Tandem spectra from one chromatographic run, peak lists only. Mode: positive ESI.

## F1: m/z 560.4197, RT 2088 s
Ion m/z | 413.2795 | 417.0862 | 441.3133 | 448.4243 | 473.3890 | 475.6548 | 476.4250 | 497.5003 | 501.9380 | 502.7175 | 503.4653 | 504.3024 | 514.2589 | 515.3392 | 518.4463 | 524.6050 | 525.4412 | 541.4084 | 542.5236 | 543.4672 | 551.6747 | 552.5948
Height | 6 | 5 | 5 | 9 | 59 | 8 | 11 | 7 | 7 | 11 | 22 | 42 | 14 | 40 | 5 | 6 | 12 | 19 | 100 | 59 | 6 | 5

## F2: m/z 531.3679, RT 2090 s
Ion m/z | 184.8022 | 264.0995 | 270.2334 | 337.2961 | 377.3238 | 417.3772 | 420.2437 | 444.4727 | 456.4005 | 458.4346 | 461.4265 | 473.2576 | 474.4921 | 475.3304 | 476.2602 | 487.3300 | 488.4511 | 490.4279 | 497.4034 | 502.4757 | 514.4319 | 515.3270
Height | 4 | 4 | 4 | 6 | 4 | 5 | 9 | 4 | 4 | 8 | 3 | 99 | 10 | 16 | 52 | 17 | 3 | 5 | 8 | 3 | 100 | 46

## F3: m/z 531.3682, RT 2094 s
Ion m/z | 457.3991 | 473.4899 | 474.3374 | 475.3924 | 485.2426 | 486.4124 | 495.4539 | 513.3839 | 514.4307
Height | 3 | 11 | 6 | 52 | 4 | 12 | 5 | 100 | 5

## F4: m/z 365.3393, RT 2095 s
Ion m/z | 95.0849 | 97.1006 | 109.1007 | 111.1163 | 113.0592 | 123.0799 | 123.1164 | 127.0749 | 137.0957 | 137.1319 | 141.0906 | 151.1111 | 151.1476 | 155.1062 | 165.1268 | 165.1632 | 169.1219 | 179.1426 | 197.1532 | 319.3349 | 347.3295 | 365.3392
Height | 52 | 30 | 85 | 28 | 100 | 33 | 81 | 28 | 37 | 69 | 26 | 27 | 64 | 43 | 21 | 35 | 20 | 27 | 20 | 19 | 33 | 73

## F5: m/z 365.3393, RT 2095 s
Ion m/z | 123.1068 | 137.0803 | 151.1160 | 165.1326 | 169.1117 | 179.2251 | 183.1003 | 193.1329 | 207.1595 | 211.1169 | 225.1866 | 235.2627 | 239.1898 | 253.2062 | 267.2245 | 281.2233 | 291.2690 | 295.2592 | 309.2839 | 319.3062 | 329.3615 | 347.3704
Height | 9 | 11 | 10 | 9 | 12 | 11 | 12 | 9 | 9 | 17 | 22 | 7 | 21 | 17 | 18 | 28 | 13 | 18 | 15 | 30 | 11 | 100

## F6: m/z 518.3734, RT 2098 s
Ion m/z | 361.1912 | 417.2538 | 432.3381 | 473.3157
Height | 78 | 100 | 9 | 41

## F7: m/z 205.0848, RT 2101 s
Ion m/z | 121.1010 | 135.0792 | 135.1160 | 149.1316 | 205.0858
Height | 51 | 34 | 87 | 86 | 100

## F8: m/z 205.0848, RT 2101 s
Ion m/z | 121.1367 | 149.0258
Height | 3 | 100

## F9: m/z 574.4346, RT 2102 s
Ion m/z | 227.0949 | 233.2917 | 255.1640 | 337.3812 | 413.4999 | 461.3406 | 462.4099 | 473.4448 | 500.4651 | 514.7524 | 515.4661 | 516.3772 | 517.4575 | 518.4373 | 519.1401 | 529.3753 | 538.6389 | 539.4517 | 542.4205 | 555.5847 | 556.5253 | 557.5322
Height | 15 | 9 | 14 | 7 | 8 | 28 | 19 | 35 | 10 | 11 | 28 | 54 | 19 | 24 | 11 | 51 | 10 | 21 | 13 | 31 | 100 | 52

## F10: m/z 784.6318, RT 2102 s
Ion m/z | 184.0725 | 207.9973 | 305.1285 | 312.3246 | 361.1909 | 417.2535
Height | 42 | 6 | 14 | 44 | 100 | 31

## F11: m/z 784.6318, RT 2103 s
Ion m/z | 312.3226 | 417.2806 | 473.3353
Height | 17 | 11 | 100

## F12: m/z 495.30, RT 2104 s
Ion m/z | 208.1686 | 210.1844 | 268.2997 | 383.1396 | 439.2016 | 477.4763 | 478.4595 | 495.2978
Height | 1 | 1 | 1 | 1 | 1 | 13 | 4 | 100

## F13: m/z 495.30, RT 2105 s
Ion m/z | 435.4445 | 439.2179 | 476.4081 | 477.4756 | 478.4475
Height | 5 | 8 | 5 | 100 | 12

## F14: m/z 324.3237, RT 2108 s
Ion m/z | 69.0725 | 97.1285 | 109.1272 | 111.1106 | 123.0427 | 125.0838 | 137.1023 | 165.1532 | 167.0719 | 181.1636 | 239.2578 | 241.2399 | 249.3077 | 257.2342 | 265.2477 | 267.2038 | 269.2982 | 279.2470 | 280.2108 | 289.2692 | 293.2418 | 307.2721
Height | 32 | 12 | 6 | 11 | 11 | 8 | 12 | 5 | 5 | 8 | 5 | 6 | 5 | 42 | 5 | 7 | 11 | 10 | 7 | 25 | 8 | 100

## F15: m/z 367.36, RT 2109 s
Ion m/z | 97.1306 | 109.0915 | 111.0927 | 123.0692 | 137.0695 | 139.0624 | 149.1167 | 151.1983 | 157.1926 | 163.1381 | 181.1866 | 191.1529 | 205.2275 | 283.3324 | 291.2812 | 293.2442 | 309.3450 | 311.2381 | 321.3279 | 331.4036 | 349.3253 | 350.3620
Height | 7 | 9 | 9 | 14 | 15 | 5 | 8 | 5 | 4 | 6 | 5 | 9 | 5 | 5 | 6 | 5 | 15 | 12 | 5 | 29 | 100 | 7

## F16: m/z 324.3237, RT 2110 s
Ion m/z | 81.0736 | 97.1130 | 111.1488 | 137.1051 | 138.1797 | 170.1677 | 180.2023 | 184.2245 | 198.2018 | 212.2545 | 242.2684 | 254.2621 | 268.3170 | 275.2396 | 278.2667 | 279.1843 | 282.3115 | 283.3068 | 288.3181 | 289.3147 | 306.3316 | 307.2956
Height | 6 | 8 | 14 | 6 | 5 | 6 | 4 | 11 | 13 | 18 | 4 | 24 | 23 | 4 | 8 | 100 | 56 | 7 | 5 | 11 | 42 | 33

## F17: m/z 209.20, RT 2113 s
Ion m/z | 135.1537 | 149.0454 | 167.1142 | 191.1256
Height | 6 | 86 | 66 | 100

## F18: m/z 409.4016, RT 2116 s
Ion m/z | 95.0717 | 97.1057 | 109.0958 | 123.1038 | 125.1212 | 137.1227 | 151.1733 | 165.1218 | 179.1520 | 193.1461 | 207.2281 | 233.2387 | 249.2237 | 267.2945 | 307.2822 | 349.3318 | 351.3158 | 353.3547 | 365.3638 | 373.3756 | 391.3470 | 392.3424
Height | 7 | 5 | 11 | 13 | 8 | 7 | 14 | 10 | 5 | 7 | 6 | 4 | 3 | 5 | 3 | 7 | 4 | 13 | 4 | 18 | 100 | 6

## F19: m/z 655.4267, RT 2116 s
Ion m/z | 95.0857 | 169.0740 | 292.2955 | 295.3464 | 312.6733 | 384.9356 | 453.7312 | 476.4880 | 530.8773 | 543.1785 | 543.3983 | 599.3192 | 602.9019 | 623.6322
Height | 13 | 14 | 13 | 14 | 13 | 17 | 14 | 12 | 13 | 17 | 100 | 20 | 13 | 14

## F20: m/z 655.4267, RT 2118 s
Ion m/z | 317.2779 | 371.2960 | 449.3872 | 469.2342 | 475.4162 | 501.4023 | 509.5026 | 529.4591 | 541.7325 | 543.4538 | 553.5662 | 563.3873 | 567.6550 | 581.5958 | 595.5466 | 597.5101 | 599.3749 | 619.3865 | 620.5211 | 636.0250 | 637.4050 | 638.3538
Height | 9 | 10 | 15 | 10 | 9 | 13 | 9 | 27 | 9 | 100 | 10 | 10 | 16 | 18 | 19 | 25 | 74 | 12 | 13 | 18 | 51 | 32

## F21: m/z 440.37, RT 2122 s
Ion m/z | 423.3938
Height | 100

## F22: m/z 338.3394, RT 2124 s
Ion m/z | 198.2071 | 212.2094 | 226.2295 | 240.2246 | 254.2313 | 268.2691 | 282.2570 | 303.2887 | 321.3240
Height | 3 | 5 | 4 | 5 | 6 | 5 | 3 | 51 | 100

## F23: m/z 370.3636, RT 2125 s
Ion m/z | 123.1519 | 314.2614 | 323.3156 | 324.3492 | 325.3867 | 334.3098 | 335.3499 | 340.3626 | 352.3641 | 353.3038
Height | 4 | 20 | 5 | 5 | 5 | 6 | 17 | 5 | 100 | 12

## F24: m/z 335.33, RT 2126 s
Ion m/z | 95.0849 | 97.0641 | 97.1005 | 107.0849 | 109.1005 | 111.1162 | 121.1004 | 123.1163 | 125.0954 | 125.1318 | 135.1162 | 137.1318 | 139.1111 | 149.1318 | 151.1474 | 163.1470 | 165.1628 | 167.1424 | 177.1632 | 191.1784 | 317.3192 | 335.3310
Height | 8 | 6 | 7 | 5 | 15 | 8 | 6 | 17 | 9 | 3 | 3 | 8 | 4 | 7 | 4 | 4 | 4 | 11 | 4 | 9 | 8 | 100

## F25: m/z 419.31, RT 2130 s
Ion m/z | 71.0930 | 85.1042 | 127.1072 | 149.1103 | 167.0549 | 261.1824 | 275.1113 | 279.1724 | 289.2933 | 293.1729 | 307.2394 | 361.3643 | 362.2531 | 363.2333 | 401.3451 | 402.4086
Height | 7 | 20 | 64 | 9 | 10 | 13 | 57 | 10 | 9 | 52 | 5 | 6 | 22 | 100 | 43 | 8

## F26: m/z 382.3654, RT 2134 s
Ion m/z | 95.0848 | 282.3143 | 312.3249 | 322.3453 | 323.3295 | 340.3560 | 352.3558 | 354.3718 | 364.3554 | 382.3690
Height | 3 | 12 | 5 | 10 | 100 | 3 | 3 | 57 | 9 | 35

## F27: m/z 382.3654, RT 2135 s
Ion m/z | 323.3539 | 324.4001 | 354.3930 | 355.0883 | 364.3507 | 365.4097 | 382.3691
Height | 19 | 4 | 100 | 4 | 32 | 4 | 18

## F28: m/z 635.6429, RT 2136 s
Ion m/z | 411.1354 | 467.1949 | 495.2294 | 523.2582 | 579.3179
Height | 3 | 32 | 3 | 100 | 15

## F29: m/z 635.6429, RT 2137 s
Ion m/z | 298.3120 | 338.3925 | 523.3280 | 524.3129 | 579.3430 | 580.4554 | 617.5719 | 618.5375
Height | 8 | 100 | 10 | 3 | 67 | 12 | 8 | 5

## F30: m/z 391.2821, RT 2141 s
Ion m/z | 71.0496 | 113.0889 | 149.0128 | 167.0149 | 261.0488 | 279.1519 | 373.3667
Height | 14 | 29 | 100 | 19 | 16 | 92 | 16

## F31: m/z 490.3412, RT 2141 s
Ion m/z | 92.9341 | 146.9701 | 148.9633 | 174.9395 | 207.2218 | 209.2234 | 241.9344 | 265.0644 | 267.2788 | 274.7074 | 314.0010 | 321.1230 | 322.1273 | 335.0297 | 371.1747 | 377.1853 | 378.1890 | 378.2981 | 434.2509
Height | 3 | 3 | 3 | 3 | 3 | 4 | 3 | 4 | 3 | 4 | 4 | 13 | 13 | 3 | 3 | 28 | 100 | 3 | 27

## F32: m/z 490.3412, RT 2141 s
Ion m/z | 329.2662 | 377.2786 | 378.2766 | 432.7101 | 433.4305 | 434.2489 | 455.3279 | 471.7058 | 473.3384
Height | 4 | 5 | 10 | 4 | 24 | 100 | 7 | 3 | 32

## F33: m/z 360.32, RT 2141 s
Ion m/z | 249.0668 | 305.1288 | 360.3224
Height | 7 | 58 | 100

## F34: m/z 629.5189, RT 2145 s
Ion m/z | 363.2728 | 431.3350 | 461.3327 | 475.3976 | 487.3973 | 517.3953 | 543.4594 | 614.4974 | 629.5203
Height | 2 | 23 | 3 | 7 | 3 | 44 | 9 | 2 | 100

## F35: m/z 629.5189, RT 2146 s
Ion m/z | 364.3400 | 431.3796 | 461.4089 | 487.4461 | 517.4484 | 518.1940 | 543.5278
Height | 3 | 19 | 5 | 8 | 100 | 3 | 14

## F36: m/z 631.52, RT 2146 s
Ion m/z | 363.2741 | 364.2782 | 365.2809 | 431.3354 | 432.3380 | 433.3416 | 462.3383 | 463.3393 | 475.3955 | 476.4014 | 477.4039 | 488.3995 | 489.4047 | 517.3959 | 518.3984 | 519.4010 | 544.4632 | 545.4659 | 557.4692 | 558.4792 | 616.5045 | 631.5272
Height | 1 | 1 | 1 | 4 | 12 | 7 | 1 | 1 | 2 | 7 | 4 | 2 | 1 | 4 | 22 | 21 | 3 | 5 | 1 | 1 | 2 | 100

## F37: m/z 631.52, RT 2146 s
Ion m/z | 431.4208 | 432.4246 | 433.3839 | 462.4300 | 476.4879 | 488.4987 | 489.4914 | 518.4978 | 519.4059 | 544.5456 | 545.5212
Height | 8 | 18 | 8 | 4 | 5 | 7 | 3 | 100 | 56 | 14 | 9

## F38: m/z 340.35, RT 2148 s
Ion m/z | 256.3049 | 270.2729 | 296.3639 | 303.3019 | 304.3793 | 305.3161 | 312.3116 | 322.3377 | 323.3348
Height | 3 | 3 | 21 | 3 | 5 | 47 | 3 | 11 | 100

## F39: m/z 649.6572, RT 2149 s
Ion m/z | 312.3024 | 338.3089 | 517.4318 | 589.5226 | 591.5211 | 593.4516 | 631.5577
Height | 100 | 32 | 3 | 6 | 3 | 3 | 7

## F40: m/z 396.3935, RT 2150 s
Ion m/z | 95.1027 | 109.1356 | 110.1308 | 123.1606 | 127.1307 | 165.1624 | 267.2587 | 268.2796 | 270.3368 | 298.3276 | 327.3833 | 337.4060 | 338.2851 | 350.3647 | 351.3835 | 354.3993 | 364.4328 | 366.2479 | 369.3976 | 378.4079 | 379.4029 | 396.3929
Height | 5 | 6 | 4 | 6 | 4 | 4 | 4 | 4 | 5 | 8 | 10 | 6 | 9 | 5 | 7 | 37 | 5 | 4 | 4 | 100 | 18 | 76

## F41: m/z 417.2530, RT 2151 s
Ion m/z | 305.1288 | 361.1912 | 417.2538
Height | 26 | 100 | 11

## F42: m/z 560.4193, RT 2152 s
Ion m/z | 420.2262 | 442.4111 | 444.2877 | 447.4148 | 448.4836 | 463.4226 | 473.2820 | 475.4213 | 476.4060 | 501.6006 | 502.5917 | 503.4685 | 504.5038 | 514.4819 | 515.3828 | 517.5447 | 524.5193 | 525.3726 | 541.4857 | 542.4708 | 543.4213 | 552.1238
Height | 13 | 9 | 7 | 7 | 8 | 6 | 100 | 15 | 13 | 11 | 14 | 7 | 13 | 7 | 8 | 7 | 7 | 14 | 20 | 97 | 51 | 9

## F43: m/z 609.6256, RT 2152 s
Ion m/z | 169.1854 | 283.3444 | 293.9011 | 298.3090 | 312.3247 | 347.1368 | 352.3527 | 371.4465 | 384.0924 | 439.1993 | 461.2285 | 465.4619 | 479.2298 | 491.0632 | 495.2647 | 497.2371 | 500.3846 | 512.5368 | 535.2957 | 553.3022 | 575.9597 | 591.3552
Height | 5 | 6 | 4 | 22 | 100 | 6 | 5 | 5 | 5 | 24 | 6 | 6 | 14 | 6 | 12 | 21 | 5 | 5 | 21 | 43 | 6 | 10

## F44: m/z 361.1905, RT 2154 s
Ion m/z | 249.0666 | 250.0698 | 305.1287 | 306.1323 | 361.1913
Height | 31 | 17 | 96 | 83 | 100

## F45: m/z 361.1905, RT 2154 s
Ion m/z | 250.1451 | 305.1501 | 306.1201 | 344.4195
Height | 3 | 59 | 100 | 4

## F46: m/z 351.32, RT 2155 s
Ion m/z | 109.1154 | 111.1198 | 123.1146 | 125.1068 | 137.1326 | 179.2289 | 183.0942 | 193.1907 | 197.2111 | 207.2487 | 211.1317 | 221.2289 | 225.1980 | 239.2545 | 249.2321 | 253.2149 | 267.3004 | 281.2885 | 295.2808 | 305.3751 | 315.3380 | 333.3352
Height | 9 | 5 | 9 | 4 | 6 | 5 | 5 | 5 | 4 | 7 | 3 | 4 | 7 | 8 | 4 | 7 | 9 | 6 | 7 | 10 | 8 | 100

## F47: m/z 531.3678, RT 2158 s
Ion m/z | 172.9487 | 403.2630 | 419.4245 | 457.3538 | 459.3964 | 471.5241 | 473.4246 | 474.3575 | 475.3305 | 485.8124 | 486.5121 | 512.7755 | 513.4366 | 514.5273
Height | 3 | 4 | 3 | 7 | 6 | 4 | 12 | 4 | 30 | 4 | 8 | 12 | 100 | 7

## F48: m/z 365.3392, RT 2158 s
Ion m/z | 95.0848 | 97.1005 | 109.1006 | 111.1162 | 113.0591 | 123.0799 | 123.1163 | 127.0748 | 137.0955 | 137.1319 | 141.0905 | 151.1110 | 151.1474 | 155.1060 | 165.1264 | 165.1631 | 169.1216 | 179.1425 | 179.1786 | 319.3351 | 347.3292 | 365.3391
Height | 60 | 34 | 97 | 31 | 100 | 35 | 91 | 34 | 39 | 85 | 30 | 34 | 68 | 41 | 26 | 39 | 23 | 29 | 22 | 23 | 39 | 78

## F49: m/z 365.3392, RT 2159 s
Ion m/z | 123.0929 | 137.1017 | 151.1440 | 165.1217 | 169.1166 | 179.1373 | 183.2118 | 197.1196 | 207.1762 | 211.1926 | 221.2025 | 225.1602 | 239.1897 | 253.2257 | 267.2340 | 281.2459 | 291.3088 | 295.2637 | 309.3380 | 319.3504 | 329.3240 | 347.3661
Height | 10 | 9 | 9 | 7 | 11 | 10 | 11 | 19 | 10 | 17 | 8 | 19 | 23 | 17 | 21 | 28 | 11 | 19 | 16 | 29 | 11 | 100

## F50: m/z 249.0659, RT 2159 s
Ion m/z | 81.1055 | 109.1377 | 132.1557 | 135.1241 | 147.0771 | 149.1753 | 151.1741 | 165.2089 | 167.1572 | 171.1009 | 175.2039 | 176.1981 | 179.2147 | 187.1927 | 191.1658 | 193.2082 | 203.2511 | 207.1963 | 213.1913 | 221.2060 | 230.1474 | 231.2067
Height | 5 | 17 | 8 | 10 | 4 | 13 | 14 | 23 | 4 | 4 | 9 | 10 | 23 | 4 | 18 | 15 | 33 | 11 | 8 | 7 | 6 | 100

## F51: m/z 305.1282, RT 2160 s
Ion m/z | 249.0774 | 287.2472
Height | 100 | 5

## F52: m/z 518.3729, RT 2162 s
Ion m/z | 361.1913 | 417.2538 | 432.3378 | 473.3156
Height | 64 | 100 | 12 | 51

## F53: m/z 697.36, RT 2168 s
Ion m/z | 184.0249 | 305.3338 | 323.2827 | 340.0906 | 389.1131 | 599.6179 | 603.3074 | 609.6805 | 610.4681 | 620.7390 | 621.6204 | 623.5620 | 637.6448 | 638.5096 | 641.5643 | 651.5732 | 653.4984 | 661.5834 | 665.5823 | 678.9114 | 679.6963 | 680.4576
Height | 7 | 11 | 78 | 11 | 6 | 8 | 8 | 12 | 13 | 6 | 8 | 10 | 30 | 14 | 12 | 9 | 7 | 13 | 11 | 12 | 89 | 100

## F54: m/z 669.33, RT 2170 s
Ion m/z | 295.3213 | 339.9694 | 453.4030 | 475.1938 | 511.5535 | 557.4354 | 567.5148 | 593.5308 | 595.3129 | 598.6686 | 606.7333 | 609.5797 | 610.4573 | 611.5712 | 612.7973 | 613.4952 | 629.6431 | 635.7731 | 637.4144 | 651.8328 | 652.5911 | 656.6201
Height | 56 | 21 | 6 | 7 | 5 | 15 | 9 | 10 | 15 | 5 | 6 | 18 | 50 | 21 | 6 | 9 | 23 | 5 | 9 | 93 | 100 | 5

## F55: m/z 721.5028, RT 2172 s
Ion m/z | 184.1449 | 298.1750 | 437.4053 | 475.5117 | 495.3070 | 589.6111 | 591.3030 | 606.6279 | 608.8546 | 627.5999 | 633.6092 | 645.6608 | 647.5319 | 661.6882 | 663.6444 | 665.5992 | 677.4045 | 686.8356 | 702.9619 | 703.6730 | 704.6558 | 713.1331
Height | 14 | 17 | 10 | 12 | 15 | 17 | 13 | 14 | 12 | 10 | 11 | 20 | 15 | 54 | 61 | 32 | 23 | 13 | 15 | 100 | 17 | 11

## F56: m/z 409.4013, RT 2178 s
Ion m/z | 95.0848 | 97.1005 | 99.0798 | 109.1006 | 111.1162 | 121.1005 | 123.1162 | 125.1320 | 127.1112 | 135.1159 | 137.1318 | 149.1315 | 151.1474 | 163.1475 | 165.1628 | 177.1629 | 179.1785 | 183.1740 | 191.1788 | 193.1941 | 391.3918 | 409.4052
Height | 51 | 54 | 10 | 100 | 57 | 10 | 86 | 31 | 11 | 12 | 57 | 16 | 54 | 10 | 28 | 11 | 9 | 8 | 16 | 12 | 13 | 19

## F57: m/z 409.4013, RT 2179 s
Ion m/z | 95.0668 | 97.0918 | 109.0840 | 123.0680 | 125.1179 | 137.0941 | 139.0899 | 151.1192 | 153.1620 | 165.1643 | 191.1971 | 207.1605 | 225.1722 | 233.2091 | 235.2323 | 249.2297 | 267.2680 | 293.2670 | 353.2610 | 365.4360 | 373.3635 | 391.3850
Height | 6 | 5 | 13 | 15 | 7 | 9 | 4 | 20 | 4 | 12 | 4 | 8 | 4 | 4 | 4 | 4 | 5 | 4 | 5 | 7 | 19 | 100

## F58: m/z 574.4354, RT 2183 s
Ion m/z | 227.2415 | 255.2658 | 256.2815 | 292.3398 | 363.3283 | 427.4551 | 461.4767 | 462.5179 | 473.3826 | 515.4593 | 516.4893 | 517.5463 | 518.6597 | 529.4426 | 538.7037 | 539.5374 | 542.5846 | 555.6031 | 556.5475 | 557.4848 | 565.4048 | 566.0941
Height | 77 | 93 | 35 | 10 | 9 | 9 | 12 | 19 | 15 | 22 | 50 | 8 | 52 | 31 | 13 | 14 | 12 | 41 | 100 | 44 | 36 | 9

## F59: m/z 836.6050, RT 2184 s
Ion m/z | 227.2165 | 255.2710 | 487.3646 | 651.6522 | 819.6149
Height | 100 | 4 | 4 | 21 | 23

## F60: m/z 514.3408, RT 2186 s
Ion m/z | 402.2351 | 458.2904 | 459.2155
Height | 16 | 100 | 8

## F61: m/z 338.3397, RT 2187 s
Ion m/z | 198.1835 | 212.2010 | 226.1761 | 240.2632 | 254.2315 | 268.2809 | 282.2892 | 303.3336 | 321.3276
Height | 3 | 3 | 4 | 5 | 5 | 5 | 4 | 50 | 100

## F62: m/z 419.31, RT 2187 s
Ion m/z | 123.1158 | 149.0226 | 307.1338 | 362.1951 | 363.1974
Height | 3 | 100 | 4 | 8 | 25

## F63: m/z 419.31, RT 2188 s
Ion m/z | 85.0836 | 99.1050 | 113.1273 | 127.1061 | 141.1790 | 148.9763 | 261.1723 | 275.0924 | 279.1297 | 289.1413 | 293.1512 | 307.1777 | 362.4395 | 363.3026 | 401.3539
Height | 25 | 3 | 7 | 75 | 11 | 5 | 11 | 100 | 5 | 11 | 16 | 3 | 7 | 21 | 10

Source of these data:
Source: Homo sapiens
Mass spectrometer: LTQ Orbitrap Velos
Study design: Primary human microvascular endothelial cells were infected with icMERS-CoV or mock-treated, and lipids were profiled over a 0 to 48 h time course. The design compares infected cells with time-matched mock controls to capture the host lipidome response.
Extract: MPLEx chloroform phase (lipids)
Time: 48 h
Method: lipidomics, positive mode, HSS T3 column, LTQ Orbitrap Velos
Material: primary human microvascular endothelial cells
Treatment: mock infection
Project: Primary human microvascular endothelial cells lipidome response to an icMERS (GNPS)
